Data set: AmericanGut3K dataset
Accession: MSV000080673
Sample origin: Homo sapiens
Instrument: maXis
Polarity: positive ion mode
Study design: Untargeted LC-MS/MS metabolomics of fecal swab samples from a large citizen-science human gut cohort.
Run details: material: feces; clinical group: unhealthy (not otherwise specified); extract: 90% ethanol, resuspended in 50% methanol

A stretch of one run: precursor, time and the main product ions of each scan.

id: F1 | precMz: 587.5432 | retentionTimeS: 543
         m/z    INTENSITY
    117.0924          999
    118.0973          390
    133.0932          500
    171.1214          414
    175.1408          451
    177.1655          438
    214.1532          414
    218.1567          524
    291.2150          487
    311.1904          402
    347.3807          451
    352.2525          901
    363.9153          390
    429.2747          463
    465.4701          487
    476.0041          451
    546.3741          402
    558.0235          646
    584.3880          463
    585.3671          682
    585.4043          901
    585.4504          925

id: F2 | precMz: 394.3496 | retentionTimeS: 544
         m/z    INTENSITY
     95.0854          166
    119.0723          146
    167.0389          122
    173.1208          229
    175.1167          219
    183.1130          214
    192.1772          127
    197.1379          156
    199.1079          122
    210.1258          156
    253.1602          141
    267.1825          117
    268.1150          127
    268.1436          151
    268.1849          999
    269.1787          268
    279.2847          117
    335.1513          141
    336.2741          132
    377.3212          112
    392.3373          200
    394.3438          921

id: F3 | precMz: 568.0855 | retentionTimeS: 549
         m/z    INTENSITY
    108.0906           21
    117.0916          173
    146.1148           62
    175.1343          149
    233.1754           62
    281.2962          125
    282.2798          889
    283.2833          191
    299.3060          226
    300.3091           81
    309.3267          114
    310.3121          999
    311.3153          209
    327.3405          178
    328.3400           43
    565.3301           26
    565.4555           23
    565.5676          991
    566.5692          485

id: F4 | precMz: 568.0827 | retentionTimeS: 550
         m/z    INTENSITY
    108.0864           30
    115.0768           31
    117.0916          133
    146.1118           35
    175.1349           65
    233.1792           67
    281.2955          147
    282.2801          999
    283.2840          202
    299.3055          182
    300.3042           48
    309.2302           30
    309.3275          150
    310.3125          892
    311.3151          207
    312.3199           41
    327.3383          135
    328.3369           35
    565.3416           26
    565.5021           40
    565.5696          943
    566.5693          419

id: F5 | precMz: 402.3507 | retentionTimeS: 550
         m/z    INTENSITY
     83.0883            8
     85.1019            5
    121.0657           16
    124.0513           12
    136.0535           92
    137.0605          176
    138.0679           98
    149.0609            9
    150.0688           24
    151.0757           12
    163.0757           10
    177.0921          159
    191.1089           14
    205.1261            5
    206.1413            5
    276.2054            5
    402.3501          999

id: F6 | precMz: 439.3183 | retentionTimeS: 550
         m/z    INTENSITY
     85.1025           54
     98.9853          768
    111.1190           43
    116.9938          118
    118.9944           34
    139.1452           34
    173.0216          349
    174.0259           38
    179.1782           35
    189.1314           41
    192.9018           38
    204.0847           34
    213.2055           41
    233.1560           37
    312.0715           60
    342.3040           47
    350.2624           44
    373.7174           40
    437.2042           79
    437.2368          206
    437.3860          109
    439.3168          999

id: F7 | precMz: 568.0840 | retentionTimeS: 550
         m/z    INTENSITY
    117.0916          184
    146.1154           79
    166.1348           33
    175.1319           80
    204.1551           36
    205.1599           32
    233.1725           32
    281.2950          145
    282.2798          905
    283.2839          251
    284.2761           36
    299.3056          222
    300.3093           46
    309.3264          185
    310.3120          999
    311.3151          224
    312.3122           34
    327.3401          172
    328.3422           66
    565.4689           47
    565.5663          910
    566.5694          578

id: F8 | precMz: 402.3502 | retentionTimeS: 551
         m/z    INTENSITY
    121.0665           16
    123.0447           10
    136.0522           74
    137.0599          158
    138.0677           87
    139.0746            7
    149.0626            6
    150.0688           26
    162.0703            6
    163.0775           33
    164.0804            7
    177.0925          163
    178.0958           24
    191.1080           19
    192.1143            6
    359.2964            6
    402.3494          999

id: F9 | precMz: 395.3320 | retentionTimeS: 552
         m/z    INTENSITY
     83.0844           36
     97.0643           68
    121.0684           49
    125.1288           44
    135.1205           50
    137.1280           24
    143.0830           40
    149.1371           85
    161.0981           26
    175.1417           29
    195.1210           58
    198.1430           31
    211.1493           64
    227.2106           29
    251.1759           77
    267.2132           31
    311.2386           23
    323.2460           23
    337.2874           24
    393.1558           67
    393.2073          113
    395.3335          999

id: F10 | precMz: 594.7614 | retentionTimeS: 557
         m/z    INTENSITY
     81.0318          285
     87.0433          209
    115.0747          131
    117.0927          865
    118.0983          195
    175.1335          999
    185.1251          163
    186.1228          235
    204.1549          171
    215.1454          226
    233.1774          183
    234.1787          168
    236.2360          206
    270.7078          142
    282.2841          139
    291.2118          334
    299.7358          131
    309.3288          308
    310.3079          398
    327.3377          238
    335.2426          163
    484.7549          134

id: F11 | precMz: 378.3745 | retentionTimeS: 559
         m/z    INTENSITY
     81.0724           35
     95.0874           28
    119.0880           30
    124.0083           30
    145.1221           35
    151.0999           44
    155.0888           29
    157.0987           33
    158.1107           58
    171.1188           70
    177.1154           35
    191.1755           34
    199.1446           35
    208.1234           30
    211.1548           34
    223.1484           30
    257.1498           33
    260.1312           31
    269.2245           40
    309.2528           33
    376.3006           43
    378.3732          999

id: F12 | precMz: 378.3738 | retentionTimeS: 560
         m/z    INTENSITY
     95.0838           27
    106.0460           30
    157.1006           54
    166.1192           29
    177.1108           27
    185.1046           53
    187.1208           23
    195.1397           39
    197.1340           50
    216.1877           33
    227.1989           24
    237.1633           32
    238.0780           36
    240.1886           28
    252.1923           31
    295.2411           30
    305.2436           26
    335.2748           34
    348.3710           32
    358.2811           29
    361.1189           33
    378.3733          999

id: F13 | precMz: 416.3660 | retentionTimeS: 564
         m/z    INTENSITY
     76.0388           65
    105.0695           37
    119.0884           81
    125.1077           44
    131.0853           57
    133.0835           35
    138.0757           40
    149.0788           43
    150.0591           45
    151.0377           37
    151.0766          999
    152.0821           94
    153.0811           99
    175.1415           42
    187.1605           44
    191.1077          152
    201.1719           46
    205.1171           40
    279.2544           48
    414.2837           95
    414.3692          121
    416.3658          915

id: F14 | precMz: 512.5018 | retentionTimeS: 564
         m/z    INTENSITY
     89.0642          213
    114.0583          206
    187.0967          168
    194.1206          161
    212.0687          168
    213.1195          213
    215.1617          206
    219.1693          161
    242.2496          406
    256.2563          168
    282.2870          251
    293.2110          206
    469.0422          258
    470.4199          174
    492.4691          219
    494.4995          445
    495.4936          206
    509.3220          232
    509.4925          354
    509.8383          180
    510.4088          245
    512.4993          999

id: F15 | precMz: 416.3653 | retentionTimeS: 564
         m/z    INTENSITY
    122.0754           15
    123.0857           16
    135.0819           15
    138.0689           19
    149.1029           12
    150.0678          108
    151.0766          562
    152.0818           90
    153.0818           13
    159.1202           12
    164.0862           28
    177.0919           41
    187.1500           17
    191.1068          123
    192.1114           12
    205.1246           30
    414.2957           11
    414.3712           18
    416.3680          999

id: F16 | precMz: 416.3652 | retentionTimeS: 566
         m/z    INTENSITY
    122.0740           13
    123.0822           19
    135.0807           14
    150.0680           92
    151.0759          543
    152.0808           84
    164.0858           14
    165.0921           17
    177.0915           45
    191.1073          126
    192.1117           20
    205.1225           22
    416.3654          999

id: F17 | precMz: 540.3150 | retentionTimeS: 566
         m/z    INTENSITY
    121.1072           93
    250.9996          240
    252.2637          282
    253.0213          120
    270.2789          125
    274.0151          105
    281.2945          223
    282.2822          999
    283.2864          142
    284.2868           93
    299.3086          169
    329.0511          100
    430.4261           98
    481.2770          460
    482.2717          174
    499.2949          159
    511.2679          110
    517.2973          127
    524.5026          504
    537.5362          304
    538.5339          164
    540.3129          663

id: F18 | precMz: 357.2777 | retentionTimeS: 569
         m/z    INTENSITY
     81.0716           87
     83.0852           62
    123.0849           58
    135.1174          128
    177.0927           66
    177.1205           57
    189.1634           58
    190.9020          106
    195.1363           70
    202.1710           74
    211.1456           85
    213.1698           70
    245.1602          102
    247.1680           89
    257.2292           60
    261.1863           92
    310.3192           85
    338.3392          122
    339.2740           77
    355.2557          100
    355.3353           79
    357.2762          999

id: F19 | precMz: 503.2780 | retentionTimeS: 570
         m/z    INTENSITY
     87.0467           95
    124.0741          113
    155.0999           60
    179.1107           81
    189.0721           81
    207.0979           72
    216.1126           63
    238.0277           83
    307.1952           69
    399.2340           66
    433.3743          125
    445.3726           95
    446.3205           83
    457.2788          176
    489.4684           48
    500.3575           54
    501.3485          224
    503.2845          999

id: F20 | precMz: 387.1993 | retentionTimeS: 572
         m/z    INTENSITY
    101.0727           56
    109.0667          163
    109.1000           50
    117.0739           62
    121.1003           53
    123.0823           55
    123.1194          116
    133.0986           65
    147.0870           55
    181.9001           62
    191.1815           58
    229.1941           44
    232.1807           55
    283.1827           53
    316.1356           48
    341.1952          135
    367.3430          116
    385.1761           46
    385.2299          128
    385.2785          180
    385.3500          999
    387.1992          860

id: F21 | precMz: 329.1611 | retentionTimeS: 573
         m/z    INTENSITY
     95.0868          166
    150.0579           61
    186.1334           81
    283.1541           85
    284.8156          132
    310.2504           54
    329.1582          999

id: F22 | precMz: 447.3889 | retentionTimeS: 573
         m/z    INTENSITY
    137.0594           66
    138.0600           84
    139.0797          186
    140.9950           86
    163.0812          164
    165.0622           66
    165.0921          304
    180.0837           75
    187.1126           68
    294.2267           68
    301.2218           77
    307.3007          100
    394.9969           73
    399.2321          134
    400.2411           68
    427.3757           68
    429.3905           70
    430.3751          141
    445.1808           68
    445.2411          999
    445.3015           82
    445.3546           77

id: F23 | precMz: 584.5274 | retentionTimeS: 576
         m/z    INTENSITY
    183.1340          122
    199.1450          122
    200.1611          115
    201.1573          115
    213.1637          111
    213.1862          196
    228.2097          132
    247.2447          145
    252.2712          348
    265.2542          429
    268.2643          138
    283.2655          462
    284.2689          317
    308.2784          118
    447.4083          128
    476.4990          115
    524.5036          999
    525.5101          253
    566.5172          466
    582.3796          182
    582.4651          186
    584.5226          621

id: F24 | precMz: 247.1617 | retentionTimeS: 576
         m/z    INTENSITY
    124.0880          999
    125.0884          188
    148.0839           58
    165.1194           58
    193.1199           64
    230.1280           48

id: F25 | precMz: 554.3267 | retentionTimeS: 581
         m/z    INTENSITY
    165.0982          200
    203.1347          226
    219.0116          100
    263.0216          107
    264.1943          103
    265.0131          143
    314.1043          107
    350.1414          103
    386.1732          103
    465.2905          130
    485.3575          103
    495.3012          220
    506.2396          107
    513.3071          110
    531.3107          183
    538.5182          107
    551.3733          127
    551.4653          146
    552.3741          133
    552.4348          143
    552.4862          133
    554.3310          999

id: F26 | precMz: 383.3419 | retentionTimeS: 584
         m/z    INTENSITY
     88.0474           42
    108.0901           35
    172.0963           60
    174.1195           35
    185.1134           35
    186.1179           70
    187.1231          147
    188.1289           50
    213.1480           37
    260.2511           27
    261.1437           33
    278.1508           50
    312.2792           33
    315.6620           35
    333.8204           30
    337.2203           37
    365.2552           36
    368.2932           35
    368.3193           36
    376.8009           66
    381.2260           54
    383.3411          999

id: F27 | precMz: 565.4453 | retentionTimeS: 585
         m/z    INTENSITY
     97.1022           82
    109.9345           72
    144.0781           82
    266.2689           87
    282.2217           70
    282.2812          157
    284.2944          136
    299.3116          140
    300.2920           82
    309.3304           82
    310.3149          398
    311.2756           77
    326.2691          140
    412.2794           72
    539.7965           65
    546.5280          145
    547.3434           68
    547.5221          101
    562.3256          283
    562.3641          143
    563.3745          166
    565.4406          999

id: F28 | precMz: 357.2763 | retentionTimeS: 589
         m/z    INTENSITY
    123.0417           65
    133.0995           94
    147.1151          154
    148.1203           70
    149.1310           94
    160.1168           55
    161.1320          120
    163.1097           84
    163.1509           74
    175.1492          114
    187.1500           87
    188.1477           58
    215.1773           70
    229.1606           63
    247.1714          107
    249.1870           58
    262.1855           94
    263.2032           74
    288.1564           70
    355.2371           97
    355.2869           87
    357.2792          999

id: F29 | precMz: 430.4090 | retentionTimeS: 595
         m/z    INTENSITY
     85.1035           23
     98.9881           29
    121.1155           24
    161.1018           26
    163.1118           35
    165.0908          143
    173.1043           32
    187.0002           19
    189.1627           22
    215.1844           29
    217.1962           21
    261.1911           24
    289.2332           20
    303.2289           23
    305.2405           25
    397.3767           22
    398.3827           37
    411.9020           31
    428.2279           20
    428.3055          114
    428.4226           19
    430.4038          999

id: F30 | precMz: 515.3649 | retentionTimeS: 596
         m/z    INTENSITY
     81.0722          271
    128.1552          243
    139.0726          234
    155.0199          149
    283.2646          598
    307.3299          243
    411.2719          205
    431.3154          234
    469.3294          234
    469.3683          215
    489.7950          177
    494.3905          159
    495.4642          205
    512.2453          261
    512.3765          234
    512.4296          402
    512.4965          999
    513.3889          355
    513.4193          280
    513.5085          215
